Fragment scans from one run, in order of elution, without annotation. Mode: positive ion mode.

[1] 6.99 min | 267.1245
178.160(434), 138.991(699), 131.086(481), 119.087(568)
109.101(566), 107.087(535), 105.070(847), 95.086(527)
93.070(630), 91.054(1000), 84.960(523), 81.070(600)
57.070(424), 56.965(962)

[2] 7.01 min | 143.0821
138.992(199), 125.984(118), 121.966(59), 108.958(67)
107.973(42), 99.003(99), 98.950(272), 97.008(306)
84.960(69), 71.952(135), 62.929(1000), 56.965(519)

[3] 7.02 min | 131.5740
99.003(75), 98.950(60), 97.007(1000), 62.929(142)
56.965(167), 56.049(43), 45.034(63)

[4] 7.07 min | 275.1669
234.950(102), 194.950(156), 194.021(1000), 166.027(132)
138.992(406), 120.981(225), 119.085(128), 105.071(146)
91.054(312), 84.960(323), 69.070(143), 58.961(244)
56.965(283), 55.054(165)

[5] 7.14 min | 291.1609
152.025(182), 138.992(1000), 131.085(204), 120.981(336)
105.070(302), 97.991(181), 95.085(217), 93.070(296)
91.054(263), 84.960(635), 81.070(249), 79.055(248)
67.054(232), 56.965(379)

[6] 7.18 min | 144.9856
138.992(137), 125.984(111), 121.967(67), 100.948(147)
99.092(116), 99.004(111), 98.950(283), 97.008(337)
71.952(163), 70.065(130), 64.927(460), 62.929(1000)
56.965(506), 56.050(140)

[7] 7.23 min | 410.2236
247.084(56), 163.038(275), 153.006(48), 138.993(53)
137.064(71), 136.062(1000), 135.043(42), 133.103(41)
118.086(129), 109.101(56), 95.049(43), 81.070(59)
79.055(48)

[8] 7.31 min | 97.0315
95.019(258), 92.988(54), 90.949(82), 79.006(59)
77.008(52), 74.978(54), 72.936(54), 71.952(52)
65.925(87), 59.001(50), 58.998(45), 57.935(75)
56.965(1000), 55.934(324)

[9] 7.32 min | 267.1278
138.992(709), 131.086(398), 119.086(514), 107.086(614)
105.070(973), 95.086(808), 93.070(836), 91.054(841)
84.960(387), 81.070(1000), 79.054(708), 69.070(437)
56.965(806), 55.055(407)

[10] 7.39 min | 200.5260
138.992(793), 126.968(276), 125.960(252), 108.959(332)
105.070(219), 97.007(1000), 91.054(592), 84.960(435)
81.070(245), 79.055(228), 58.066(504), 56.965(976)
55.934(235), 55.054(266)

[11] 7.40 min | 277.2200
219.058(185), 194.021(1000), 138.992(495), 107.086(156)
105.070(372), 93.070(206), 91.054(219), 84.960(307)
81.070(199), 79.054(157), 67.054(126), 58.961(228)
56.965(370), 55.054(129)

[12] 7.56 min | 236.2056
191.143(359), 175.112(403), 163.112(317), 147.081(252)
135.117(408), 135.081(370), 133.102(524), 123.081(943)
119.086(837), 117.070(220), 107.086(234), 105.070(1000)
93.070(238), 91.054(513)

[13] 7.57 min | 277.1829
219.058(181), 209.046(112), 195.023(105), 194.021(1000)
153.008(109), 138.992(333), 105.070(246), 93.070(141)
91.055(223), 84.960(222), 81.069(186), 79.056(150)
58.961(177), 56.965(297)

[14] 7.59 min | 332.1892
138.991(921), 133.103(635), 131.085(527), 121.101(526)
119.085(657), 118.086(534), 109.103(568), 107.086(480)
105.070(1000), 95.085(553), 93.069(750), 91.054(786)
81.071(714), 79.054(598)

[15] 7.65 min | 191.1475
121.966(400), 119.086(383), 117.070(292), 115.054(239)
105.070(607), 91.054(1000), 79.054(337), 67.054(285)
65.039(374), 64.927(271), 62.929(672), 56.965(431)
55.055(240), 53.039(229)

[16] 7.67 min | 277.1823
194.021(1000), 138.992(387), 131.085(172), 119.085(248)
105.070(337), 95.086(173), 93.070(210), 91.054(227)
84.960(258), 81.070(256), 69.070(196), 58.960(186)
56.965(182), 55.054(244)

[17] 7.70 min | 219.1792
138.992(347), 119.086(491), 117.070(334), 115.055(274)
107.086(277), 105.070(1000), 93.070(391), 91.054(839)
81.070(381), 79.054(633), 69.070(308), 67.054(385)
56.965(732), 55.055(323)

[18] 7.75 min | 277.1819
219.057(171), 194.021(1000), 138.991(378), 120.981(160)
119.086(194), 107.086(161), 105.070(314), 91.054(191)
84.960(222), 81.070(202), 67.053(205), 58.961(252)
56.965(224), 55.055(180)

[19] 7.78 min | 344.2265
159.116(528), 138.991(610), 133.101(583), 130.066(609)
109.101(526), 107.085(734), 105.070(864), 93.069(792)
91.054(941), 84.960(536), 81.070(1000), 69.071(542)
67.055(551), 55.055(596)

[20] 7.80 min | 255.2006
152.024(180), 138.992(293), 119.086(188), 118.087(1000)
107.086(299), 105.070(253), 95.085(160), 93.070(203)
91.054(267), 81.070(270), 79.054(252), 67.054(206)
56.965(295), 55.055(210)

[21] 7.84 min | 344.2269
200.108(517), 158.061(590), 144.081(834), 132.082(525)
130.065(619), 106.065(724), 105.070(620), 95.086(744)
93.069(621), 91.054(617), 81.070(512), 71.049(989)
67.055(955), 55.055(1000)

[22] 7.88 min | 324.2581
191.143(985), 145.101(581), 138.992(620), 133.102(825)
119.086(669), 105.070(1000), 104.108(783), 98.097(899)
95.085(707), 91.054(599), 81.070(749), 79.054(874)
56.965(592), 55.055(669)

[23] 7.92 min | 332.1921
301.035(1000), 153.006(600), 145.102(572), 138.991(732)
119.085(822), 118.087(851), 105.070(774), 93.069(883)
91.055(694), 81.070(542), 79.055(717), 69.070(543)
56.965(541), 55.054(630)

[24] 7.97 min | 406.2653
171.139(319), 153.008(293), 133.102(345), 131.085(293)
121.102(291), 119.087(400), 118.086(1000), 105.070(449)
98.976(306), 93.070(368), 86.097(539), 81.069(475)
81.034(311), 67.054(435)

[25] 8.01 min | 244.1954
107.086(88), 97.065(96), 95.086(216), 93.070(184)
91.054(113), 83.086(246), 81.070(253), 79.054(223)
69.070(452), 67.054(194), 57.070(273), 56.965(98)
55.054(1000), 55.018(163)

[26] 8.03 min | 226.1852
152.023(150), 138.991(432), 95.086(245), 93.070(248)
91.054(325), 84.960(316), 81.070(272), 79.054(314)
69.070(297), 67.054(384), 57.070(260), 56.965(562)
55.054(1000), 55.018(230)

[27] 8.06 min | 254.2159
152.024(353), 119.086(458), 118.086(1000), 107.086(435)
105.070(697), 95.085(457), 93.070(410), 91.054(668)
81.070(543), 79.054(288), 69.070(273), 67.055(452)
56.965(360), 55.055(438)

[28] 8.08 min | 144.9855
138.992(111), 125.984(85), 121.966(88), 100.949(153)
99.092(74), 99.004(89), 98.950(270), 97.008(231)
71.952(111), 70.065(87), 64.927(504), 62.929(1000)
56.965(320), 56.050(92)

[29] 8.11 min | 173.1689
146.932(112), 144.935(248), 138.992(78), 115.055(121)
99.004(163), 97.008(1000), 92.901(85), 91.055(170)
90.903(223), 79.054(110), 74.931(138), 57.070(200)
56.965(600), 55.054(142)

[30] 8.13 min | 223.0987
153.007(342), 150.037(297), 138.992(858), 109.011(486)
105.070(709), 95.086(311), 93.070(595), 91.054(623)
84.959(557), 81.070(268), 79.054(572), 67.055(349)
56.965(1000), 55.054(615)

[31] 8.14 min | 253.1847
152.023(518), 119.086(565), 118.086(653), 107.085(610)
105.070(910), 95.086(587), 93.070(546), 91.054(1000)
81.070(679), 79.055(517), 69.070(461), 67.054(576)
56.965(513), 55.055(584)

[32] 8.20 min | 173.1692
144.935(249), 138.992(95), 115.054(86), 99.003(134)
97.008(994), 91.054(183), 90.903(251), 79.055(109)
74.931(202), 61.040(95), 57.070(1000), 56.965(526)
55.054(171), 53.039(78)

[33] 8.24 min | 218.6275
131.087(445), 129.070(315), 128.062(257), 119.086(479)
117.071(304), 105.070(797), 93.070(344), 91.054(1000)
81.070(309), 79.054(278), 69.069(221), 67.054(353)
56.965(679), 55.054(325)

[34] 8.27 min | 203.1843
152.024(162), 138.991(787), 120.981(176), 119.086(168)
117.070(138), 105.070(329), 93.070(136), 91.054(411)
84.960(489), 79.055(165), 67.054(163), 59.049(1000)
56.965(681), 55.054(142)

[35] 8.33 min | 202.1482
152.023(171), 138.991(701), 120.981(242), 119.086(217)
117.070(169), 105.070(396), 91.054(476), 84.960(456)
79.055(205), 72.044(262), 67.054(169), 59.049(1000)
56.965(727), 55.055(564)

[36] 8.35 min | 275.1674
194.021(1000), 175.110(350), 138.991(244), 119.086(269)
115.054(318), 107.085(217), 105.069(393), 93.070(389)
91.054(454), 81.070(268), 79.053(295), 69.070(226)
56.965(362), 55.055(261)

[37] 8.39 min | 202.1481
138.992(764), 119.086(355), 117.070(304), 105.070(1000)
95.085(249), 91.054(887), 84.960(432), 81.070(366)
79.054(456), 72.044(320), 67.055(472), 59.049(992)
56.965(828), 55.054(461)

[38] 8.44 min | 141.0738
139.055(185), 138.992(288), 126.969(144), 125.984(308)
115.054(948), 108.958(199), 89.039(552), 84.960(197)
75.023(183), 71.952(316), 65.039(377), 63.023(1000)
62.929(133), 56.965(729)

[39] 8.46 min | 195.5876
152.023(258), 115.054(400), 110.997(122), 107.049(277)
105.070(184), 93.070(106), 91.054(336), 89.038(117)
81.070(117), 79.054(188), 74.931(151), 65.039(101)
56.965(1000), 55.055(194)

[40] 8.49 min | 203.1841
138.992(930), 119.085(349), 117.070(420), 105.070(1000)
95.086(449), 93.070(308), 91.054(818), 84.960(552)
81.070(412), 79.055(586), 67.055(708), 56.965(777)
55.055(560), 53.039(226)

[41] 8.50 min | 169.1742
138.992(940), 125.984(256), 120.981(199), 107.972(118)
102.970(102), 97.008(348), 91.055(144), 84.960(532)
79.054(114), 71.952(324), 67.054(121), 56.965(1000)
55.054(161), 53.039(75)

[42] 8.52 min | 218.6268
189.128(390), 131.085(287), 119.086(439), 117.070(247)
105.070(965), 95.085(245), 93.070(515), 91.054(986)
81.070(388), 79.055(559), 67.054(365), 56.965(1000)
55.054(299), 53.039(242)

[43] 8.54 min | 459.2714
459.265(288), 247.082(291), 185.107(1000), 163.039(369)
147.117(367), 119.085(299), 109.102(380), 107.085(375)
105.070(748), 95.086(281), 93.070(448), 85.077(272)
81.069(474), 79.054(480)

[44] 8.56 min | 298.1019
194.950(349), 153.007(547), 145.101(359), 138.992(639)
128.064(393), 119.085(554), 107.086(647), 105.070(595)
95.085(350), 93.070(635), 91.054(1000), 81.070(697)
79.054(576), 56.965(680)

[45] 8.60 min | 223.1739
175.058(706), 162.049(655), 161.042(1000), 157.101(841)
148.034(630), 142.078(521), 138.991(519), 107.086(499)
105.070(889), 91.054(971), 81.070(712), 79.054(624)
56.965(567), 55.054(767)

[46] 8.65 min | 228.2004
138.991(108), 105.070(93), 95.085(503), 93.070(168)
91.054(136), 84.960(91), 81.070(531), 79.054(244)
69.070(236), 67.054(1000), 57.070(104), 56.965(163)
55.055(986), 53.039(89)

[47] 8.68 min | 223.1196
176.064(271), 175.058(768), 163.056(155), 162.049(578)
161.042(1000), 157.101(851), 148.034(500), 147.027(403)
142.078(583), 119.086(175), 105.070(288), 91.054(226)
73.065(218), 55.054(212)

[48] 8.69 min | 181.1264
115.055(148), 108.958(158), 107.085(298), 105.070(506)
93.070(429), 91.054(1000), 81.070(216), 79.054(540)
77.039(145), 67.054(315), 59.049(172), 56.965(482)
55.055(404), 53.039(237)

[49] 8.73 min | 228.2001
153.007(102), 107.086(102), 105.070(137), 98.976(82)
95.085(458), 93.070(136), 91.054(192), 81.070(586)
79.054(250), 69.070(210), 67.054(792), 57.070(147)
56.965(376), 55.054(1000)

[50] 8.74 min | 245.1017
138.991(1000), 120.981(291), 119.086(285), 117.070(348)
107.085(319), 105.070(485), 93.070(265), 91.054(498)
84.959(415), 81.070(438), 79.054(385), 67.054(488)
56.965(706), 55.055(222)

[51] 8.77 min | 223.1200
176.065(312), 175.058(674), 162.049(610), 161.042(1000)
157.101(835), 148.034(561), 147.026(374), 142.077(548)
119.086(310), 105.070(545), 91.054(455), 79.054(312)
56.965(287), 55.054(355)

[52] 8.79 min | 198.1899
143.073(508), 128.062(214), 115.054(181), 108.958(160)
105.070(291), 97.008(323), 93.069(190), 91.054(613)
81.070(183), 79.054(273), 69.070(198), 67.055(209)
56.965(1000), 55.054(529)

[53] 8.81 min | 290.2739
174.056(298), 119.086(308), 105.070(517), 95.085(312)
93.070(346), 91.054(611), 88.076(889), 81.070(300)
79.054(411), 71.086(308), 70.065(442), 67.054(347)
57.070(1000), 56.964(306)

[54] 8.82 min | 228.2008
153.007(260), 152.024(150), 138.992(431), 105.070(282)
95.086(407), 93.070(161), 91.054(391), 84.959(285)
81.070(420), 79.054(257), 69.070(191), 67.054(440)
56.965(1000), 55.055(791)

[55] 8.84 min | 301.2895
240.233(691), 138.992(760), 133.101(465), 119.087(526)
107.086(715), 105.070(546), 95.085(711), 93.070(817)
91.054(762), 81.070(1000), 67.054(482), 57.070(836)
56.965(609), 55.054(490)

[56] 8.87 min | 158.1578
128.062(61), 125.984(62), 115.054(56), 110.997(64)
108.959(83), 97.008(190), 91.054(59), 74.931(59)
71.952(81), 57.070(532), 56.965(353), 55.055(86)
53.002(88), 46.029(1000)

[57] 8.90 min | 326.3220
310.293(95), 309.289(317), 281.259(240), 269.258(85)
212.238(184), 141.102(72), 128.090(94), 127.087(1000)
113.071(90), 101.071(107), 93.070(69), 81.070(80)
58.065(759), 57.070(78)

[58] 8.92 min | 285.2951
240.232(390), 128.062(382), 115.054(432), 105.070(348)
95.086(482), 93.070(302), 91.054(545), 88.076(377)
81.070(465), 79.054(377), 69.070(460), 67.054(430)
57.070(1000), 55.054(758)

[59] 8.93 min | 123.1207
117.958(118), 108.959(321), 107.973(122), 98.951(300)
97.983(111), 74.975(129), 71.952(270), 65.038(115)
64.927(217), 62.929(341), 57.935(285), 56.965(1000)
55.935(399), 53.039(176)

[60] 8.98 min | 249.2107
171.081(50), 129.070(51), 128.062(52), 119.086(67)
105.070(136), 93.070(61), 91.054(135), 81.070(52)
79.054(67), 67.054(65), 59.049(1000), 57.070(271)
56.965(113), 55.054(55)

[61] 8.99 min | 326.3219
309.290(311), 127.087(989), 119.086(236), 107.086(244)
106.065(488), 105.071(204), 93.070(343), 91.054(425)
81.070(276), 79.054(317), 67.054(218), 58.065(1000)
57.034(311), 55.054(279)

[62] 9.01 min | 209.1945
153.008(150), 152.022(110), 138.992(251), 118.066(329)
106.065(1000), 105.070(158), 93.070(99), 91.054(211)
84.959(106), 79.054(246), 67.054(136), 56.965(511)
55.054(296), 53.039(158)

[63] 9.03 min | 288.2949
243.061(278), 167.034(1000), 147.044(278), 123.044(90)
119.049(410), 111.044(101), 105.070(111), 93.070(94)
91.055(292), 79.054(97), 70.065(102), 69.070(90)
57.070(148), 55.055(136)

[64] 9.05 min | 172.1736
144.935(114), 128.063(65), 115.055(83), 99.003(63)
97.008(302), 91.054(127), 90.903(117), 79.055(116)
74.932(63), 60.045(1000), 57.070(477), 56.965(399)
55.055(127), 53.003(78)

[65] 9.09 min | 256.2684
157.089(472), 153.019(762), 105.070(666), 103.054(500)
93.070(574), 91.054(700), 88.076(681), 81.070(402)
79.054(420), 70.065(852), 67.054(324), 57.070(1000)
56.965(513), 55.055(556)

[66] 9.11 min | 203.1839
138.992(993), 120.981(241), 119.086(457), 117.070(260)
105.070(998), 95.086(303), 93.069(386), 91.054(1000)
84.960(639), 81.069(288), 79.054(354), 67.054(487)
56.965(680), 55.055(458)

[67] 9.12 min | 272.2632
119.086(384), 118.086(641), 107.085(276), 105.070(450)
100.076(1000), 93.070(545), 91.054(519), 81.070(339)
79.055(337), 67.055(319), 58.065(717), 57.070(435)
56.965(306), 55.054(375)

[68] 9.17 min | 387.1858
147.117(93), 131.085(118), 121.101(84), 121.064(93)
119.086(93), 107.086(144), 106.075(84), 105.070(1000)
93.069(161), 91.055(99), 81.070(147), 79.054(111)
67.054(87), 55.054(89)

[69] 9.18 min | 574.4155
206.125(63), 205.123(369), 193.162(50), 192.159(442)
192.147(167), 191.143(1000), 149.059(58), 135.081(206)
118.086(93)

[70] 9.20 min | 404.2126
171.138(1000), 121.101(278), 119.085(282), 118.086(614)
107.087(246), 105.070(488), 98.976(278), 95.085(268)
93.070(356), 91.054(386), 81.070(229), 67.054(239)
57.070(357), 55.054(273)

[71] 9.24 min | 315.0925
301.066(221), 300.062(1000), 257.044(88), 187.020(48)
186.016(578), 168.005(424), 140.010(61), 135.044(108)
133.065(79), 128.062(64), 127.003(46), 115.054(54)
91.054(61), 60.044(52)

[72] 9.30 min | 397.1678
133.101(375), 129.070(308), 121.101(289), 119.086(350)
118.086(1000), 109.101(300), 107.085(439), 105.070(463)
95.085(353), 93.070(506), 91.054(533), 81.070(330)
67.055(323), 55.054(311)

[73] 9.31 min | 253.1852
152.023(362), 121.101(353), 119.086(640), 107.086(915)
105.070(834), 95.085(598), 93.070(776), 91.054(802)
85.065(437), 81.070(1000), 79.054(758), 69.070(408)
67.054(595), 55.054(562)

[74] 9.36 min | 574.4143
206.126(59), 205.122(413), 193.163(51), 192.160(457)
192.147(127), 191.143(1000), 174.149(51), 149.060(56)
135.081(172), 57.070(41)

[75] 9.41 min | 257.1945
153.070(139), 153.008(209), 141.070(157), 128.063(327)
119.085(125), 116.059(132), 115.054(1000), 105.070(192)
91.054(509), 81.070(156), 79.055(209), 67.055(162)
56.965(139), 55.055(270)

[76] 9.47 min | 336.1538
153.007(633), 131.085(608), 128.061(596), 119.085(571)
115.055(655), 109.101(541), 107.085(667), 105.070(868)
95.085(635), 93.069(765), 91.054(1000), 81.070(710)
67.054(563), 55.054(655)

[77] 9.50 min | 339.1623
323.199(329), 267.138(271), 236.092(1000), 133.101(261)
119.086(256), 107.086(317), 105.070(473), 95.086(262)
93.070(364), 91.055(462), 81.070(419), 79.054(292)
67.055(272), 55.054(276)

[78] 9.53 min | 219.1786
119.086(536), 117.070(294), 115.054(251), 107.086(483)
105.070(943), 95.085(578), 93.070(646), 91.054(1000)
81.070(793), 79.054(821), 69.070(279), 67.054(678)
56.965(841), 55.054(597)

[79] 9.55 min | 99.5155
95.955(51), 93.957(71), 92.986(132), 90.947(52)
89.961(88), 79.017(44), 74.976(158), 71.953(135)
61.928(53), 59.930(332), 57.935(700), 56.965(1000)
55.934(126)

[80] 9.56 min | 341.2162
323.200(96), 267.138(153), 237.095(125), 236.091(1000)
218.081(155), 190.086(164), 119.086(107), 107.086(125)
105.070(134), 95.086(127), 93.070(113), 91.054(111)
81.070(137), 55.054(99)

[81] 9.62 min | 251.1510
190.077(184), 189.074(1000), 185.133(278), 177.073(256)
175.058(272), 171.117(321), 164.065(332), 163.058(325)
162.050(333), 156.093(250), 119.086(211), 105.070(245)
91.054(194), 55.055(185)

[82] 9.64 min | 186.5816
152.024(216), 148.962(243), 138.992(1000), 128.062(111)
125.984(136), 125.947(149), 120.981(212), 116.971(156)
115.054(155), 102.970(148), 91.054(156), 84.960(577)
71.952(183), 56.965(737)

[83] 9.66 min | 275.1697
194.021(1000), 133.101(287), 119.085(425), 107.086(242)
105.070(592), 95.085(324), 93.070(486), 91.054(863)
88.022(428), 81.070(343), 79.054(548), 67.055(382)
56.965(241), 55.054(322)

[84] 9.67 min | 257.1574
153.007(419), 141.070(548), 129.069(432), 128.062(612)
117.070(405), 115.055(731), 105.070(761), 95.086(371)
91.055(1000), 81.070(455), 79.054(570), 67.054(514)
56.965(454), 55.055(386)

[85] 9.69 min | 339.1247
149.133(448), 135.116(611), 123.117(1000), 119.086(473)
109.102(528), 107.085(344), 105.070(571), 95.085(526)
93.070(476), 91.054(695), 81.070(701), 69.071(379)
67.054(547), 55.054(464)

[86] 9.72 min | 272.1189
133.100(52), 119.086(75), 117.070(50), 107.086(83)
105.070(151), 95.086(59), 93.070(73), 91.054(114)
88.022(1000), 81.070(81), 79.054(71), 69.070(82)
67.054(62), 55.054(65)

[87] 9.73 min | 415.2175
336.234(87), 153.008(82), 135.080(93), 129.070(62)
120.089(118), 119.085(1000), 107.085(87), 105.070(90)
98.975(87), 95.086(59), 93.070(87), 91.054(121)
84.045(79), 81.070(60)

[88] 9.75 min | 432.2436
201.164(248), 165.070(176), 157.101(171), 145.102(213)
135.081(467), 133.101(217), 119.086(1000), 109.101(250)
107.086(521), 105.070(321), 95.085(250), 93.070(188)
91.054(347), 81.069(183)

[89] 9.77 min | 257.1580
153.070(224), 141.070(435), 129.069(270), 128.062(837)
116.060(181), 115.054(988), 105.070(317), 91.054(1000)
81.070(211), 79.054(360), 69.070(207), 67.054(252)
55.054(655), 55.018(232)

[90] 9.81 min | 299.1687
153.070(165), 141.070(227), 129.070(160), 128.062(443)
115.055(342), 103.054(155), 91.054(544), 89.039(338)
83.086(133), 79.054(156), 67.054(172), 63.023(132)
55.054(1000), 55.018(305)

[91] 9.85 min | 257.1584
153.070(276), 141.070(514), 129.070(366), 128.062(954)
115.055(1000), 105.070(319), 91.054(865), 81.034(325)
79.054(377), 67.054(277), 55.054(510), 55.018(204)
53.039(220), 53.003(320)

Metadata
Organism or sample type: Psiadia lucida
Study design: Dereplication of metabolites from the Madagascar endemic plant Psiadia lucida using LC-MS/MS and molecular networking. Extracts made with different solvents (hexane, methanol) were analysed, with MS/MS at different collision energies.
Preparation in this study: Plant extracts in hexane or methanol; LC-MS/MS with collision energies of 20 and 40 eV; different injection volumes.
Extract: hexane extract
Title: LC-MS/MS analysis of Psiadia lucida from Madagascar
